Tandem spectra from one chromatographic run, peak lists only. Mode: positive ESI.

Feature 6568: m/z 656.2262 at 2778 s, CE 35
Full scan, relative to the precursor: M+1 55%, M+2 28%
#Ion m/z	int
371.9908	1.00
370.9430	0.87
356.1515	0.48
446.0046	0.46
355.0587	0.42
223.0399	0.30
593.4424	0.21
444.8861	0.21
207.0681	0.13
267.0598	0.13

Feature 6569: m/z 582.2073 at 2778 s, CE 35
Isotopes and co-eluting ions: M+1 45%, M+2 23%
#Ion m/z	int
372.0789	1.00
370.9898	0.51
356.1627	0.15
520.0085	0.10
519.3410	0.10
355.0276	0.07
223.1191	0.04
224.1935	0.02

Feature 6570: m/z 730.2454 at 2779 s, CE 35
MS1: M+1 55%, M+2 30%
#Ion m/z	int
429.0624	1.00
445.0679	0.65
371.1222	0.44
355.1443	0.39
281.1578	0.22
266.9782	0.19
341.1110	0.18
666.5572	0.18
297.1226	0.12
444.3979	0.09

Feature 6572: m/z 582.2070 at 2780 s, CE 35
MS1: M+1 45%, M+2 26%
#Ion m/z	int
370.9596	1.00
355.0954	0.12
518.9112	0.11
371.8734	0.04
223.0274	0.04
444.9380	0.02

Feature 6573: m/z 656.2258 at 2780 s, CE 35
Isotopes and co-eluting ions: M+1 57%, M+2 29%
#Ion m/z	int
370.9899	1.00
355.1788	0.58
444.9059	0.46
223.1521	0.25
207.1551	0.14
592.8259	0.12
267.0396	0.10
429.1027	0.09
296.9792	0.06
281.1557	0.04

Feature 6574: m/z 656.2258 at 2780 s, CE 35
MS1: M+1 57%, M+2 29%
#Ion m/z	int
372.0311	1.00
370.9373	0.82
356.1411	0.66
355.1331	0.55
446.0167	0.53
444.9711	0.30
223.0587	0.29
593.6835	0.19
207.1134	0.19
267.1244	0.16

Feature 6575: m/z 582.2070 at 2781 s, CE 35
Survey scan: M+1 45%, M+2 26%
#Ion m/z	int
372.0152	1.00
371.1510	0.73
356.1057	0.18
519.9033	0.16
355.1390	0.10
223.0918	0.04
537.0287	0.03
282.1872	0.03
445.8719	0.03
518.9669	0.03

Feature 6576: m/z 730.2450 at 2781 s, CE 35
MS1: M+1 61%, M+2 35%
#Ion m/z	int
429.0839	1.00
445.0453	0.62
371.0767	0.53
355.1620	0.50
341.1432	0.26
281.1691	0.23
666.3836	0.22
297.0450	0.14
444.3967	0.12
267.1728	0.09

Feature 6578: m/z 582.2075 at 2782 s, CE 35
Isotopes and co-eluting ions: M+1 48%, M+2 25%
#Ion m/z	int
370.9546	1.00
355.1262	0.12
518.9228	0.10
372.0065	0.04
223.1369	0.03
207.0870	0.02
281.1863	0.02

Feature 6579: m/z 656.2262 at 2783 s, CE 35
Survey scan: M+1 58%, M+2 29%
#Ion m/z	int
370.9337	1.00
355.0591	0.62
444.9083	0.44
223.1081	0.21
592.5699	0.14
207.0680	0.14
267.1155	0.12
429.0401	0.09
296.8632	0.06
281.1233	0.05

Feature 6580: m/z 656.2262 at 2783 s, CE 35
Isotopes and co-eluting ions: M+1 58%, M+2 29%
#Ion m/z	int
371.8954	1.00
370.9370	0.72
356.1537	0.53
446.0429	0.48
355.0443	0.43
223.0048	0.29
593.3000	0.27
444.9426	0.26
207.0708	0.21
224.0805	0.14

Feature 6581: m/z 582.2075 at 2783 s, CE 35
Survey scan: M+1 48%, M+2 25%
#Ion m/z	int
371.9573	1.00
370.9798	0.58
519.6954	0.20
356.1362	0.15
355.1556	0.09
223.1725	0.05
536.6837	0.03
537.4722	0.02
207.0043	0.02

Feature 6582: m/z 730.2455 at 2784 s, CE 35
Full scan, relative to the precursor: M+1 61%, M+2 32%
#Ion m/z	int
428.9804	1.00
444.9824	0.83
370.9250	0.60
355.1904	0.38
341.0551	0.30
281.1618	0.26
267.0883	0.16
666.8053	0.14
297.0659	0.11
666.0938	0.09

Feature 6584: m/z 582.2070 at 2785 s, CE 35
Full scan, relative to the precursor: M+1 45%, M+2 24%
#Ion m/z	int
370.9882	1.00
518.7964	0.12
355.0975	0.11
223.1101	0.03
371.9917	0.02

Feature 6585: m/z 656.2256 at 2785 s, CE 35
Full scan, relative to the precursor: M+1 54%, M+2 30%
#Ion m/z	int
370.9222	1.00
355.0880	0.57
444.9300	0.41
223.1789	0.23
592.6942	0.21
267.1656	0.13
207.1137	0.12
429.0514	0.10
296.9922	0.07
281.1580	0.07

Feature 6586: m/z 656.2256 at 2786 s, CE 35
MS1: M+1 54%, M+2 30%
#Ion m/z	int
371.9052	1.00
371.0284	0.89
355.1656	0.59
356.1861	0.54
445.9872	0.46
444.9366	0.30
224.1099	0.20
223.1231	0.19
266.9852	0.16
593.1881	0.15

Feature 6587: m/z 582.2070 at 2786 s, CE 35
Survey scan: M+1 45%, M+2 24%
#Ion m/z	int
371.9498	1.00
370.9880	0.52
519.8749	0.18
356.1290	0.16
355.1993	0.11
223.0690	0.04
518.8701	0.03
282.2216	0.03
207.2336	0.03
537.4395	0.02

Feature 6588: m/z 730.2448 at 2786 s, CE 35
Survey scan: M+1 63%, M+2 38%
#Ion m/z	int
429.0042	1.00
445.0400	0.56
370.9729	0.45
355.1305	0.28
341.0298	0.25
666.5724	0.24
281.0500	0.19
267.0748	0.15
296.9646	0.10
444.2700	0.09

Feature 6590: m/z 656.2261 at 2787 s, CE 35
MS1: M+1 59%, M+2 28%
#Ion m/z	int
370.9643	1.00
355.0544	0.50
444.9657	0.38
223.1402	0.25
592.8405	0.17
372.0751	0.15
207.0417	0.12
267.0131	0.09
356.1520	0.08
446.0574	0.07

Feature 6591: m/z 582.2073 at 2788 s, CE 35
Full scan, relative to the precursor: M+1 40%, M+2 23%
#Ion m/z	int
371.0192	1.00
355.0648	0.14
518.8240	0.11
223.1968	0.05
281.1097	0.02
207.1484	0.02
444.9812	0.02

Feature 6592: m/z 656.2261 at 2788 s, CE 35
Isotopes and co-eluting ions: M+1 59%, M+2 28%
#Ion m/z	int
372.0109	1.00
370.9806	0.87
356.2162	0.70
445.8791	0.48
355.0963	0.41
444.9988	0.36
223.0664	0.33
593.5916	0.30
224.0973	0.21
267.1085	0.20

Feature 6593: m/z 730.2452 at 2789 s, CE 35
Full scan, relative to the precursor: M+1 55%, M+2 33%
#Ion m/z	int
428.9371	1.00
445.0649	0.70
371.1017	0.59
341.1464	0.33
355.0458	0.28
280.9775	0.27
666.5359	0.27
297.1031	0.19
444.4399	0.13
267.0704	0.13

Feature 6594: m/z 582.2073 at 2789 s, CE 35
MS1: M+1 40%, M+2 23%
#Ion m/z	int
371.9792	1.00
371.2168	0.75
519.8317	0.23
356.1660	0.20
355.2320	0.11
370.4449	0.09
223.0649	0.05
537.0711	0.04
224.1272	0.03
282.1058	0.03

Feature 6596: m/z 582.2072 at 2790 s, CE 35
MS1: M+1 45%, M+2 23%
#Ion m/z	int
370.9418	1.00
518.8239	0.12
355.0820	0.11
223.1696	0.04
371.9008	0.04

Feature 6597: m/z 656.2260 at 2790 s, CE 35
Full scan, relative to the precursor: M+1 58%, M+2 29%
#Ion m/z	int
371.0244	1.00
355.0785	0.57
444.9051	0.39
223.0945	0.19
207.0824	0.14
267.1882	0.12
592.2477	0.10
592.9675	0.09
429.1418	0.08
281.1455	0.06

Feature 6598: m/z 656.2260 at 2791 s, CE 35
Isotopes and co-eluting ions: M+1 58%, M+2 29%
#Ion m/z	int
371.9429	1.00
371.0472	0.99
356.1713	0.56
355.1290	0.56
445.9443	0.49
223.0574	0.36
444.9714	0.31
593.7652	0.22
207.1296	0.14
224.1812	0.12

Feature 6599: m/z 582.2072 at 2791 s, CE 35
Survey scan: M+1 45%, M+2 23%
#Ion m/z	int
372.1058	1.00
371.1172	0.78
356.1669	0.20
519.8638	0.12
355.0220	0.11
519.1968	0.07
223.1244	0.05
224.1730	0.03
282.2232	0.03
446.1361	0.03

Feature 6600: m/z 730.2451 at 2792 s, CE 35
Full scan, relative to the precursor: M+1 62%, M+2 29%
#Ion m/z	int
429.1281	1.00
445.0099	0.68
370.9883	0.53
355.0056	0.44
281.1206	0.28
340.9908	0.22
666.5809	0.21
296.9393	0.15
267.1144	0.13
223.1177	0.08

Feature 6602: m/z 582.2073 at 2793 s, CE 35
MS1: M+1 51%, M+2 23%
#Ion m/z	int
370.9917	1.00
355.1086	0.11
518.9218	0.11
223.0651	0.04
372.0941	0.03

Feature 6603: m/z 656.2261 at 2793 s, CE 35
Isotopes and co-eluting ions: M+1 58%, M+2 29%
#Ion m/z	int
370.9473	1.00
355.1603	0.59
444.9369	0.41
223.1522	0.23
592.6477	0.14
207.0504	0.12
267.0851	0.11
428.9671	0.08
281.1032	0.06
297.0346	0.05

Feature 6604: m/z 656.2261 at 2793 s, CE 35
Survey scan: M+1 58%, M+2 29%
#Ion m/z	int
371.9935	1.00
371.1229	0.97
356.1831	0.57
445.9029	0.56
355.0797	0.46
593.6473	0.34
223.0883	0.31
444.8287	0.26
207.1514	0.19
429.9697	0.17

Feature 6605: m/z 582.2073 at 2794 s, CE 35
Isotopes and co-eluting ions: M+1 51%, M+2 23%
#Ion m/z	int
372.0150	1.00
370.9680	0.64
356.1725	0.17
519.9174	0.13
355.1998	0.11
519.2587	0.07
223.0240	0.06
445.9423	0.04
207.1035	0.03
537.2928	0.03

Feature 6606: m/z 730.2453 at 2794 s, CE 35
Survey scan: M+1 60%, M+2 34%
#Ion m/z	int
429.0703	1.00
444.8364	0.75
371.0562	0.35
355.0907	0.34
341.2200	0.25
267.1338	0.19
281.1667	0.16
666.7998	0.09
518.8690	0.09
223.1336	0.08

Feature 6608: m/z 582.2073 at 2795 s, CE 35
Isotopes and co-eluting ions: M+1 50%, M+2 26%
#Ion m/z	int
370.9674	1.00
518.9337	0.12
355.0917	0.11
223.0815	0.05
371.9982	0.04
518.2964	0.03

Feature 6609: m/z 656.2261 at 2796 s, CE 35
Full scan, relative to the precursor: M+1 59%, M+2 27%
#Ion m/z	int
371.0247	1.00
355.0706	0.61
444.8888	0.41
223.0739	0.25
592.7914	0.13
267.0162	0.12
207.0883	0.12
429.0752	0.08
281.1360	0.05
296.9327	0.05

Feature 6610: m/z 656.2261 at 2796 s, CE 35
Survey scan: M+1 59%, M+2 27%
#Ion m/z	int
372.0327	1.00
370.9858	0.80
356.2203	0.57
446.0628	0.40
355.0515	0.38
593.5269	0.32
445.1189	0.30
223.1082	0.23
224.0999	0.20
207.1711	0.13

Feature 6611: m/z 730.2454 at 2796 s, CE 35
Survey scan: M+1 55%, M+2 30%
#Ion m/z	int
428.9692	1.00
444.9093	0.75
370.9759	0.57
355.1386	0.28
341.1108	0.27
666.7056	0.25
281.1638	0.20
223.2117	0.17
267.1082	0.14
649.1915	0.09

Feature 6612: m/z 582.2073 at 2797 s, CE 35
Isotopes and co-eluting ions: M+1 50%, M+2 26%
#Ion m/z	int
372.0507	1.00
371.0010	0.49
356.1348	0.15
519.9487	0.13
519.2506	0.10
355.0408	0.07
537.1851	0.05
223.1441	0.04
224.1694	0.02
503.8886	0.02

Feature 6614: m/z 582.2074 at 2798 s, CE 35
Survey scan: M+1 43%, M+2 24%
#Ion m/z	int
370.9897	1.00
518.9398	0.13
355.0880	0.12
223.0967	0.04
372.1308	0.03
445.0249	0.02

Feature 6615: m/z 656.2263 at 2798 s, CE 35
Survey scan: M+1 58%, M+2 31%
#Ion m/z	int
371.1241	1.00
355.0824	0.59
444.9048	0.41
223.1232	0.28
592.5734	0.18
207.1675	0.15
429.0558	0.14
267.1522	0.11
297.0905	0.07
281.2908	0.06

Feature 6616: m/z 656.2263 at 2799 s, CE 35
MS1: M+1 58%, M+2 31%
#Ion m/z	int
372.0343	1.00
370.9701	0.77
356.0971	0.58
355.0381	0.49
593.3886	0.44
446.1204	0.44
444.9647	0.25
223.0473	0.23
207.0766	0.14
267.0136	0.14

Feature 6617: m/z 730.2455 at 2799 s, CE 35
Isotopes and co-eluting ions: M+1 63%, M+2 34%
#Ion m/z	int
428.9776	1.00
444.9119	0.75
370.9379	0.48
355.1521	0.36
341.1189	0.26
666.4212	0.23
281.0635	0.18
267.0765	0.13
711.9482	0.12
518.8782	0.10

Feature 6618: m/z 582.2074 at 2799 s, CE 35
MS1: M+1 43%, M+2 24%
#Ion m/z	int
371.9949	1.00
370.9683	0.58
519.6719	0.21
356.1359	0.16
355.0785	0.09
223.0574	0.05
537.2957	0.04
224.1891	0.03
207.1459	0.03
446.0145	0.03

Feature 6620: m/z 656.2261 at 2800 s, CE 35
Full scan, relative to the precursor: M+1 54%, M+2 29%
#Ion m/z	int
370.9419	1.00
355.0500	0.48
444.8486	0.41
223.0635	0.23
372.0734	0.18
592.7004	0.15
207.0965	0.14
356.0602	0.12
267.0770	0.11
446.0450	0.08

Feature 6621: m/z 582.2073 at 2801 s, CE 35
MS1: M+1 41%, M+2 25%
#Ion m/z	int
370.9686	1.00
355.1080	0.16
518.7974	0.11
223.1322	0.05

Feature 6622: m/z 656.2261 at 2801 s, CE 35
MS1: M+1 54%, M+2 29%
#Ion m/z	int
372.0619	1.00
371.1171	0.79
356.0483	0.64
446.0828	0.56
355.0231	0.37
593.5398	0.32
445.0958	0.31
223.1022	0.24
207.1442	0.16
224.1591	0.13

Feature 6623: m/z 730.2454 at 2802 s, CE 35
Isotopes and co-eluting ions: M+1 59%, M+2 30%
#Ion m/z	int
429.0070	1.00
444.8463	0.80
371.0114	0.54
355.0657	0.33
666.4776	0.29
281.0988	0.20
341.1085	0.20
267.0768	0.14
297.0198	0.14
518.9319	0.10

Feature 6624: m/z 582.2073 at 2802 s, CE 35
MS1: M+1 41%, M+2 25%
#Ion m/z	int
372.0576	1.00
370.9697	0.56
356.1924	0.15
519.8697	0.13
355.0450	0.08
537.2611	0.03
519.1519	0.03
446.0240	0.03
223.1114	0.03
298.0930	0.02

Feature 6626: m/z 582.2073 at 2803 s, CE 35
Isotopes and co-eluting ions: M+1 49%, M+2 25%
#Ion m/z	int
370.9636	1.00
355.1397	0.12
518.8970	0.12
223.1415	0.04
371.9807	0.04
207.1767	0.02

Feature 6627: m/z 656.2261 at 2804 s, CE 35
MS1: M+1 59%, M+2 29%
#Ion m/z	int
370.9165	1.00
355.1404	0.53
444.9397	0.40
223.1026	0.23
592.5255	0.22
267.0445	0.12
207.1122	0.10
429.0775	0.07
297.0258	0.06
281.2145	0.05

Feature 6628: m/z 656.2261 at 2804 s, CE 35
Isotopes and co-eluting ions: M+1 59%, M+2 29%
#Ion m/z	int
372.0767	1.00
370.9942	0.78
356.1359	0.55
445.9485	0.47
355.0884	0.40
593.7075	0.35
223.1139	0.28
444.9798	0.21
207.1278	0.19
592.7498	0.14

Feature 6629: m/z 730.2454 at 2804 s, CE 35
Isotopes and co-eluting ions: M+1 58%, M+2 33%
#Ion m/z	int
428.9362	1.00
445.0549	0.88
370.9402	0.48
355.1002	0.42
281.0361	0.21
341.0634	0.19
267.0868	0.16
666.1353	0.15
223.0200	0.14
684.4130	0.14

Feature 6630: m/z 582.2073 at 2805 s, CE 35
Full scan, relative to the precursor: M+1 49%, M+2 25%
#Ion m/z	int
371.9647	1.00
370.9708	0.55
519.9175	0.21
356.1010	0.16
355.0773	0.10
537.2217	0.06
223.0785	0.04
519.0266	0.04
224.2227	0.03

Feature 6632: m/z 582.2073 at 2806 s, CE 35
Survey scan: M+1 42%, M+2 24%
#Ion m/z	int
370.9364	1.00
355.0396	0.11
518.9945	0.09
372.0195	0.04
223.1383	0.04
518.3798	0.03

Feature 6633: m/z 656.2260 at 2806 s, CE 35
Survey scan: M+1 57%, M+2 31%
#Ion m/z	int
370.9537	1.00
355.0316	0.62
444.9658	0.44
223.1703	0.24
592.6655	0.14
267.0724	0.12
207.0698	0.12
428.8945	0.10
281.0167	0.05
297.0285	0.05

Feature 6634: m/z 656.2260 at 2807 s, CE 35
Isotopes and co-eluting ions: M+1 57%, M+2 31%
#Ion m/z	int
371.8978	1.00
370.9570	0.79
445.9565	0.54
356.1437	0.50
355.0778	0.50
445.0790	0.36
593.6817	0.32
223.0637	0.29
207.1313	0.16
224.1632	0.13

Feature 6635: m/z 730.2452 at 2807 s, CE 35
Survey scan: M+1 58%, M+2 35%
#Ion m/z	int
429.0383	1.00
444.9476	0.75
371.0291	0.58
355.1319	0.34
666.6112	0.28
341.0867	0.18
281.2034	0.18
267.0437	0.14
296.8908	0.12
223.0688	0.11

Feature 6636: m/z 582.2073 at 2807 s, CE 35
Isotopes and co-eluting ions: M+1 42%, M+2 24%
#Ion m/z	int
372.0005	1.00
371.1652	0.81
356.1057	0.18
520.0510	0.15
355.0982	0.09
519.3005	0.08
223.0606	0.05
446.0002	0.04
537.5142	0.04
536.7643	0.04

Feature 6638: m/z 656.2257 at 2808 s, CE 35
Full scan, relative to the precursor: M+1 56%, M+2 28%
#Ion m/z	int
370.9064	1.00
355.0413	0.52
444.9387	0.40
223.0656	0.26
371.9366	0.17
207.1396	0.13
267.0792	0.11
592.3746	0.10
356.1090	0.10
592.9977	0.10

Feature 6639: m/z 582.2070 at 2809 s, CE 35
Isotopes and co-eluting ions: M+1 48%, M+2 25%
#Ion m/z	int
370.9814	1.00
355.0799	0.15
518.9413	0.10
223.1587	0.03
207.1387	0.02
281.0937	0.02

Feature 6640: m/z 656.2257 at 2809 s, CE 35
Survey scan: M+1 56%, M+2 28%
#Ion m/z	int
372.0438	1.00
370.9237	0.84
356.1208	0.57
355.0709	0.40
446.0380	0.37
593.6161	0.29
223.0334	0.24
445.0389	0.19
207.0825	0.17
430.0425	0.09

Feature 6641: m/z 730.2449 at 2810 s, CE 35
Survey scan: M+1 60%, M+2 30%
#Ion m/z	int
429.0842	1.00
444.9369	0.54
371.1129	0.45
355.1990	0.36
341.1650	0.28
267.0656	0.26
281.0875	0.24
666.0753	0.14
666.8019	0.14
223.1131	0.11

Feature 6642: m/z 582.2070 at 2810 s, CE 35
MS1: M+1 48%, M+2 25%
#Ion m/z	int
371.9445	1.00
370.9545	0.45
519.8557	0.15
356.2254	0.13
355.1936	0.08
537.2072	0.05
224.0762	0.03
207.1959	0.03
223.1734	0.03
519.0402	0.02

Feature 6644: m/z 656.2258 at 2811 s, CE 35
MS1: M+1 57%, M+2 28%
#Ion m/z	int
370.9705	1.00
355.0394	0.52
444.9169	0.38
223.0811	0.28
371.9775	0.14
592.8535	0.14
207.0757	0.14
267.0721	0.09
356.1655	0.09
445.9631	0.07

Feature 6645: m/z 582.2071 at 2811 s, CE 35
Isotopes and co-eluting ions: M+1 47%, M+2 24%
#Ion m/z	int
370.9427	1.00
355.1028	0.16
518.7740	0.13
223.1737	0.05
281.1531	0.03
207.1734	0.02

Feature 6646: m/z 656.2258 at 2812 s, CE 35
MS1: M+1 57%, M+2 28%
#Ion m/z	int
371.9374	1.00
371.0060	0.83
356.1894	0.64
355.0960	0.55
446.0525	0.50
223.1690	0.28
444.9790	0.24
593.6198	0.24
430.1776	0.14
207.1015	0.12

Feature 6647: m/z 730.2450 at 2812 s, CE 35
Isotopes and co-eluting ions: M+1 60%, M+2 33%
#Ion m/z	int
429.0324	1.00
444.9529	0.60
371.0010	0.44
341.1273	0.31
355.1017	0.21
666.8273	0.15
281.1997	0.15
666.1415	0.13
267.0588	0.10
296.9731	0.08

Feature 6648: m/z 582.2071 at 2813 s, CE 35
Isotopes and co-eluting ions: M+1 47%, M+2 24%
#Ion m/z	int
371.9470	1.00
370.9304	0.55
519.6270	0.22
356.1318	0.16
355.0474	0.07
537.5057	0.03
223.0878	0.03
446.1136	0.03
224.0838	0.03
281.3000	0.02

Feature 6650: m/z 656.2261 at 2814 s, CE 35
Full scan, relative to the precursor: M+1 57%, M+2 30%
#Ion m/z	int
370.9817	1.00
355.0859	0.50
444.9775	0.36
223.0878	0.23
592.6960	0.19
371.9819	0.16
207.0806	0.12
356.1973	0.10
267.0317	0.09
445.9029	0.08

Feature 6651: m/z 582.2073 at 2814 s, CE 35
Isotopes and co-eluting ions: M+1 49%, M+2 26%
#Ion m/z	int
370.9335	1.00
355.0654	0.17
518.8868	0.09
223.1358	0.04
297.0198	0.02
445.0036	0.02

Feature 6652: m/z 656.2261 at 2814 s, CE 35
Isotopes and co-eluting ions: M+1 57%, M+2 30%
#Ion m/z	int
371.9647	1.00
370.9937	0.80
356.0651	0.50
355.1137	0.50
445.9100	0.40
444.9506	0.29
223.0644	0.24
593.3482	0.22
267.1209	0.15
207.1748	0.13

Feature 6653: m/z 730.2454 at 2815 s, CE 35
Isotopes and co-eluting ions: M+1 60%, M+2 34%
#Ion m/z	int
429.1699	1.00
444.9649	0.78
355.1222	0.29
371.1521	0.25
341.1707	0.24
281.1227	0.18
267.0488	0.17
296.9563	0.15
666.6302	0.13
223.1639	0.10

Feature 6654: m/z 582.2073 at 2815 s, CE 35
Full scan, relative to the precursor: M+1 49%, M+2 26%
#Ion m/z	int
372.0781	1.00
371.0340	0.59
519.7741	0.20
356.0669	0.13
355.1433	0.07
223.1417	0.04
224.1718	0.04
518.8295	0.02
445.9943	0.02
207.1593	0.02

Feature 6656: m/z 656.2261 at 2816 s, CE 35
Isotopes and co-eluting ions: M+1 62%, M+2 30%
#Ion m/z	int
370.9911	1.00
355.0774	0.53
444.9458	0.44
223.0581	0.22
592.6493	0.20
371.9618	0.15
207.0708	0.14
428.9620	0.09
356.0698	0.09
445.9299	0.07

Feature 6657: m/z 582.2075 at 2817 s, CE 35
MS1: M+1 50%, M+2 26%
#Ion m/z	int
371.0336	1.00
355.0772	0.15
518.9706	0.10
223.1183	0.04
518.3270	0.03

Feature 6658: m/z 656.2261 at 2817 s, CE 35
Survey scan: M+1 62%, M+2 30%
#Ion m/z	int
371.9688	1.00
371.0145	0.91
445.8881	0.57
355.0981	0.52
356.1924	0.51
223.1659	0.29
593.8550	0.25
444.9189	0.20
207.1538	0.17
267.0663	0.12

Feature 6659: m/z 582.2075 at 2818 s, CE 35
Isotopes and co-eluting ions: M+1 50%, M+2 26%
#Ion m/z	int
371.9612	1.00
370.9197	0.54
356.1231	0.17
519.9498	0.13
519.2639	0.10
355.0656	0.08
223.0194	0.04
280.9208	0.03
537.5350	0.03
224.1622	0.03

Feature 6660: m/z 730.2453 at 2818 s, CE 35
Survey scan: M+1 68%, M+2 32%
#Ion m/z	int
429.0400	1.00
444.9235	0.63
370.9936	0.59
341.0405	0.31
355.1465	0.30
666.5463	0.24
281.0815	0.20
267.1840	0.13
223.0167	0.08
207.1796	0.08

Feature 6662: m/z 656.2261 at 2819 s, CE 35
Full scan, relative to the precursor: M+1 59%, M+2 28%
#Ion m/z	int
371.0148	1.00
355.0788	0.47
444.9593	0.36
223.1773	0.27
592.6130	0.19
207.1169	0.13
371.9958	0.13
356.1904	0.09
267.1251	0.08
428.9546	0.08

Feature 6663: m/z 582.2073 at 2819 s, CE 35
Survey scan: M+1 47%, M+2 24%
#Ion m/z	int
370.9927	1.00
355.0855	0.17
518.7664	0.12
223.1659	0.05
281.0291	0.02

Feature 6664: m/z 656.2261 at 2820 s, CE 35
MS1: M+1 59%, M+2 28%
#Ion m/z	int
370.9991	1.00
372.0604	0.85
356.0855	0.61
355.1383	0.60
446.0475	0.48
444.9207	0.36
223.1451	0.32
593.7333	0.25
224.1764	0.17
207.0384	0.17

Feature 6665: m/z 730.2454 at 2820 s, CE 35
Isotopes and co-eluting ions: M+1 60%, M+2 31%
#Ion m/z	int
428.9712	1.00
444.9615	0.77
370.9481	0.51
355.1403	0.38
341.0057	0.27
296.9368	0.15
666.2034	0.15
281.0363	0.15
267.1127	0.14
223.1527	0.10

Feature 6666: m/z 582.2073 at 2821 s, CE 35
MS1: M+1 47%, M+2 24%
#Ion m/z	int
371.9612	1.00
370.9851	0.51
356.2392	0.19
519.9051	0.11
355.1204	0.08
519.2732	0.07
223.1574	0.04
537.2740	0.03
224.2155	0.03
207.1144	0.02

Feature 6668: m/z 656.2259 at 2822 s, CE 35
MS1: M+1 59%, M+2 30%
#Ion m/z	int
370.9714	1.00
355.0659	0.50
444.9264	0.37
223.0587	0.23
592.8209	0.19
207.0757	0.15
372.0080	0.14
356.2034	0.10
267.0701	0.09
446.0377	0.07

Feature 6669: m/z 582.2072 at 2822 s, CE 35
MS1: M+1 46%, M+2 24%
#Ion m/z	int
370.9715	1.00
355.0153	0.15
518.9073	0.11
223.1297	0.03
207.1677	0.02

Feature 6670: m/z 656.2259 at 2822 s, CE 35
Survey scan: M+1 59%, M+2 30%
#Ion m/z	int
372.0361	1.00
370.9852	0.96
356.1269	0.54
446.0087	0.52
355.0681	0.52
223.0883	0.40
444.9038	0.29
593.5859	0.25
430.1334	0.15
207.0579	0.14

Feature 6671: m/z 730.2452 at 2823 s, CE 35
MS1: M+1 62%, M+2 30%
#Ion m/z	int
429.0447	1.00
444.9919	0.81
370.9805	0.42
355.2081	0.27
341.1202	0.20
281.1385	0.20
666.1561	0.19
296.8979	0.14
267.1004	0.13
666.8879	0.12

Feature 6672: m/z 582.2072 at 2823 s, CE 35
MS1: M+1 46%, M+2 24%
#Ion m/z	int
371.9893	1.00
371.0263	0.61
356.2032	0.18
519.8427	0.15
355.0453	0.11
519.0561	0.06
537.2719	0.03
223.1828	0.03
224.0970	0.03
281.0737	0.02

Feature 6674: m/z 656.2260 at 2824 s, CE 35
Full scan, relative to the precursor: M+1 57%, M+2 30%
#Ion m/z	int
370.9920	1.00
355.0468	0.51
444.9761	0.36
223.0742	0.23
592.8823	0.19
207.0603	0.15
371.9681	0.13
267.1086	0.09
446.0361	0.09
356.1066	0.08

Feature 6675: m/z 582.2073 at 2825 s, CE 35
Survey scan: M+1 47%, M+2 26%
#Ion m/z	int
370.9901	1.00
355.1592	0.16
518.8824	0.11
223.0125	0.04
207.1493	0.02

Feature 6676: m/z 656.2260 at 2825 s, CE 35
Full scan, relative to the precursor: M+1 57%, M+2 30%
#Ion m/z	int
371.9391	1.00
370.9733	0.87
356.1894	0.56
446.0475	0.50
355.1501	0.44
445.1189	0.30
223.0470	0.26
593.9781	0.18
267.0201	0.17
224.1887	0.15

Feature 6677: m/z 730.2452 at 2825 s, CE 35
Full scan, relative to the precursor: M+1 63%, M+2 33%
#Ion m/z	int
429.0737	1.00
444.9587	0.55
355.1586	0.39
370.8839	0.38
341.0723	0.23
297.0361	0.19
281.1190	0.15
666.6765	0.15
267.0830	0.13
518.6968	0.11

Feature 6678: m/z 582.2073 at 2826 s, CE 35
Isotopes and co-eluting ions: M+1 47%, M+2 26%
#Ion m/z	int
372.0967	1.00
370.9850	0.57
356.1454	0.18
519.6826	0.17
355.0512	0.08
537.0566	0.05
223.2019	0.05
446.0248	0.03
224.1927	0.03
503.8906	0.03

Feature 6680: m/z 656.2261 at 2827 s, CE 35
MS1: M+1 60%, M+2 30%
#Ion m/z	int
371.0049	1.00
355.0889	0.49
444.9431	0.37
223.1313	0.24
592.5737	0.18
372.0605	0.14
207.1835	0.13
356.2270	0.09
445.9608	0.08
267.0462	0.08

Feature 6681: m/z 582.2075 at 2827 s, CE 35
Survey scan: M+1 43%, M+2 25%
#Ion m/z	int
370.9518	1.00
355.1998	0.15
518.7631	0.11
223.0090	0.04
281.1906	0.03

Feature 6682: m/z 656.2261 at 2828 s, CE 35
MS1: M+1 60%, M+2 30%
#Ion m/z	int
371.9553	1.00
370.9083	0.62
356.1115	0.49
355.0724	0.41
445.9996	0.37
223.0002	0.27
445.0739	0.25
593.8439	0.18
207.1360	0.16
224.0977	0.13

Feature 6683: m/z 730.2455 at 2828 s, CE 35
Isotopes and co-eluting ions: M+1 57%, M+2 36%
#Ion m/z	int
428.9644	1.00
444.9885	0.74
370.9946	0.52
355.1329	0.33
341.1398	0.29
281.1230	0.21
297.0586	0.18
267.1486	0.15
666.4562	0.13
223.1775	0.10

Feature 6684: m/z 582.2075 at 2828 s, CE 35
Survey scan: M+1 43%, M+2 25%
#Ion m/z	int
371.9931	1.00
370.9438	0.49
356.1159	0.17
520.0283	0.15
355.0079	0.10
519.2192	0.07
537.3039	0.06
223.1697	0.04
223.9958	0.04
446.1611	0.03

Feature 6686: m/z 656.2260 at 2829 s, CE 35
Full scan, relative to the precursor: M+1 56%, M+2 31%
#Ion m/z	int
371.0017	1.00
355.1060	0.58
444.9428	0.45
223.1115	0.25
592.8151	0.16
372.0339	0.16
207.1675	0.14
267.0615	0.10
356.1887	0.09
429.0244	0.08

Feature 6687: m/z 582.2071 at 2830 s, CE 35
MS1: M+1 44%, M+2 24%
#Ion m/z	int
370.9359	1.00
355.1946	0.17
519.0023	0.09
223.1470	0.04
518.3449	0.03
281.0746	0.03
207.1548	0.03

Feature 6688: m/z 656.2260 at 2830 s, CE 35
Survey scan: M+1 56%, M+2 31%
#Ion m/z	int
371.9956	1.00
370.9686	0.84
356.1780	0.55
446.0047	0.53
355.0493	0.45
593.6491	0.31
223.0403	0.28
444.8316	0.26
224.1182	0.14
207.0282	0.13

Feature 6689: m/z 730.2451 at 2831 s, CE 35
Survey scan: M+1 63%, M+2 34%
#Ion m/z	int
445.0037	1.00
429.0723	0.98
371.0552	0.68
355.0754	0.43
341.2026	0.37
428.4612	0.25
267.0331	0.25
281.1400	0.23
666.6220	0.19
297.0822	0.13

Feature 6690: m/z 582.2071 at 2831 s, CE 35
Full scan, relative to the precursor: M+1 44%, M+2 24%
#Ion m/z	int
372.0814	1.00
370.9283	0.48
520.0176	0.14
356.1278	0.12
355.1068	0.08
519.2515	0.06
537.0054	0.04
223.1418	0.03
224.0554	0.03
282.1517	0.03

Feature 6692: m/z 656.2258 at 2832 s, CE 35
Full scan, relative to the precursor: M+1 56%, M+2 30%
#Ion m/z	int
370.9642	1.00
355.1301	0.54
444.8683	0.39
223.0986	0.25
592.7365	0.19
371.9514	0.15
207.0566	0.13
267.1353	0.10
429.0372	0.08
356.2032	0.07

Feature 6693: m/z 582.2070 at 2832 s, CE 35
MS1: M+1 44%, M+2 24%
#Ion m/z	int
370.9647	1.00
355.1806	0.15
518.9647	0.11
223.1771	0.04
281.1158	0.02
207.1215	0.02
297.0014	0.02

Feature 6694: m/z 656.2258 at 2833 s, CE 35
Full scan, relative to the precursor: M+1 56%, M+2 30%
#Ion m/z	int
372.0880	1.00
370.9884	0.72
355.0205	0.54
445.9650	0.52
356.1729	0.49
223.1066	0.25
444.9081	0.23
207.0622	0.22
593.8403	0.18
593.1788	0.16

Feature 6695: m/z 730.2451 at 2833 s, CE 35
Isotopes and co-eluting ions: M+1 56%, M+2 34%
#Ion m/z	int
429.0595	1.00
444.9037	0.83
371.0898	0.54
355.1423	0.30
341.1472	0.29
281.1559	0.27
666.6088	0.20
296.9848	0.15
267.1791	0.13
684.5276	0.09

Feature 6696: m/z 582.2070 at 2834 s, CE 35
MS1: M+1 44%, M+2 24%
#Ion m/z	int
371.1784	1.00
371.9825	1.00
519.7956	0.30
356.0406	0.20
355.0992	0.15
223.1208	0.05
537.1588	0.05
224.1665	0.03
282.0851	0.03
504.0199	0.02

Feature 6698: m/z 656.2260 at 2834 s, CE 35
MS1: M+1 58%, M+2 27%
#Ion m/z	int
371.0048	1.00
355.0904	0.51
444.9758	0.44
223.1114	0.27
592.8235	0.18
207.0724	0.13
371.9888	0.11
356.1746	0.10
267.1096	0.09
429.0312	0.08

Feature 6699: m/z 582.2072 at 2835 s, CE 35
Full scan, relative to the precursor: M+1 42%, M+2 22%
#Ion m/z	int
370.9374	1.00
355.0489	0.18
518.8058	0.13
223.0736	0.05
445.0183	0.02
207.0439	0.02

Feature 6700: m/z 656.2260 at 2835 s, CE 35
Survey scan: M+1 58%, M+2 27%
#Ion m/z	int
372.0261	1.00
371.0580	0.89
355.1323	0.54
446.0470	0.53
356.2067	0.48
593.5948	0.33
444.9005	0.28
223.1038	0.27
207.1683	0.18
224.1537	0.14

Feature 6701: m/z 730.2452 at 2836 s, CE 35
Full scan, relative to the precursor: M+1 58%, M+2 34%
#Ion m/z	int
429.0339	1.00
445.0557	0.64
370.9706	0.47
355.0288	0.26
341.1304	0.25
666.4548	0.20
281.1112	0.18
223.0295	0.17
267.0153	0.15
296.8408	0.15

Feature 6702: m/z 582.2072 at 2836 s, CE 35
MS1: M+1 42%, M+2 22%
#Ion m/z	int
372.0599	1.00
371.0396	0.54
519.9122	0.15
356.0633	0.12
355.0454	0.08
519.1667	0.05
223.0376	0.04
224.0859	0.03
536.9716	0.03
207.1620	0.02

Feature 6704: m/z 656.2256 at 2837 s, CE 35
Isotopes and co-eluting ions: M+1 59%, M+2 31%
#Ion m/z	int
370.9778	1.00
355.0579	0.49
444.9249	0.40
223.0907	0.28
592.7811	0.19
372.0604	0.14
207.0568	0.13
356.0804	0.09
267.0526	0.09
445.9652	0.07

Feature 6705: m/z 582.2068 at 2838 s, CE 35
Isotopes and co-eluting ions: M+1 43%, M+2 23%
#Ion m/z	int
370.9315	1.00
355.0584	0.16
518.8019	0.10
223.2057	0.03
207.1587	0.02
281.1229	0.02
536.5427	0.02

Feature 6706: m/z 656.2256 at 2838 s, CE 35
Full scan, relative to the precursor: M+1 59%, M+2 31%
#Ion m/z	int
370.9404	1.00
371.9543	0.92
355.1146	0.56
356.1377	0.46
446.0181	0.40
593.6717	0.30
444.9310	0.30
222.9871	0.28
266.9569	0.16
592.7385	0.15

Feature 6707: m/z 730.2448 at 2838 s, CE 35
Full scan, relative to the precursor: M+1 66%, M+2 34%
#Ion m/z	int
428.9560	1.00
445.0249	0.79
371.0521	0.56
355.1804	0.33
281.1749	0.26
666.1152	0.21
341.1077	0.21
266.9828	0.20
297.0342	0.13
223.1654	0.11

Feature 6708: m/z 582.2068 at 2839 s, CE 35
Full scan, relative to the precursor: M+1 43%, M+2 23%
#Ion m/z	int
372.0779	1.00
371.1307	0.79
356.1293	0.17
520.0036	0.13
355.1385	0.10
519.3039	0.10
223.1306	0.05
224.1205	0.03
536.7219	0.03
537.4022	0.02

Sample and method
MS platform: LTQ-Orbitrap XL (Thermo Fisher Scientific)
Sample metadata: a blank or control run
Study: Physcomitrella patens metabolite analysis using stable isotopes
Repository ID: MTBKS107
